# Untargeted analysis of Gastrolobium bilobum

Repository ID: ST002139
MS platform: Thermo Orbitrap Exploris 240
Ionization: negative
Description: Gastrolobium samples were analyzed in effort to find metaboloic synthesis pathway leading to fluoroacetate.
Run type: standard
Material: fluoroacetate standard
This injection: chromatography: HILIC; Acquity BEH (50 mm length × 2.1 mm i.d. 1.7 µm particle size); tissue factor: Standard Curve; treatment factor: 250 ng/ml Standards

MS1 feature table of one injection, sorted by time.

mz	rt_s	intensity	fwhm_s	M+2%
220.8986	56	2.9e4	7	-
468.1673	56	2.5e4	1	-
144.9598	56	1.1e5	6	-
186.9553	56	4.2e4	3	-
148.9702	56	3.8e4	17	-
79.0176	57	4.4e4	2	-
316.9208	57	3.2e4	2	-
223.9081	57	2.5e4	1	-
313.8365	57	2.4e4	1	-
162.9138	57	3.0e4	3	-
186.9341	57	2.7e4	2	-
233.9360	57	5.4e4	15	-
102.9378	57	4.2e4	8	-
334.8919	57	3.2e4	3	-
242.1762	57	2.7e4	8	-
135.0425	57	4.4e4	3	-
305.8763	57	3.1e4	3	-
134.0472	58	7.2e4	2	-
172.9858	58	6.0e4	6	-
68.0142	58	5.5e4	9	-
144.9160	58	3.4e4	2	-
202.8821	58	2.9e4	5	-
449.1502	58	3.5e4	2	-
213.0152	58	2.6e4	2	-
281.9247	58	2.6e4	3	-
316.9482	58	2.4e4	2	-
68.9958	58	8.4e4	8	-
227.0576	58	6.0e4	3	-
137.8918	59	6.3e4	5	-
217.8801	59	5.3e4	8	-
90.9938	59	2.6e4	1	-
356.1603	59	7.4e4	36	-
174.9779	59	4.1e4	4	-
332.8834	59	3.1e4	9	-
244.8487	59	2.6e4	2	-
310.0837	59	6.4e4	6	-
307.0739	59	5.3e4	2	-
257.9474	59	4.9e4	5	-
360.1346	59	3.8e4	5	-
213.9372	59	3.7e4	8	-
